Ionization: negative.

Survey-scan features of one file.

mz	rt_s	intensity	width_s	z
288.940	43	5.7e2	5	1
500.926	43	4.3e2	3	-
502.922	43	3.2e2	3	1
501.925	43	2.7e2	4	-
388.942	43	1.5e2	3	-
615.906	43	1.2e2	3	-
272.962	43	8.1e2	4	-
402.922	43	4.1e2	4	-
516.903	43	3.7e2	3	1
174.959	43	3.0e2	5	-
273.966	43	2.9e2	5	-
386.945	43	2.8e2	3	-
630.883	43	2.3e2	3	1
614.904	43	1.6e2	3	-
404.923	43	1.6e2	2	-
616.905	43	1.4e2	3	1
418.900	43	1.3e2	4	-
304.920	43	1.2e2	4	-
745.867	43	9.9e1	2	-
533.882	43	8.7e1	3	-
114.990	44	3.5e2	6	-
646.857	44	1.3e2	3	1
760.834	44	1.0e2	3	1
242.943	46	8.6e2	2	-
158.980	46	8.1e2	6	-
326.907	46	7.2e2	2	1
410.868	46	6.8e2	2	-
412.866	46	2.4e2	2	-
494.828	46	1.9e2	2	-
159.984	46	1.7e2	5	-
160.981	46	1.6e2	5	-
832.679	46	1.4e2	2	-
662.751	46	1.9e2	2	-
830.676	46	1.8e2	2	-
280.916	46	9.8e1	4	-
380.848	47	1.5e3	3	1
548.770	47	1.3e3	3	-
464.810	47	1.2e3	3	-
632.732	47	1.1e3	3	-
716.693	47	9.9e2	3	1
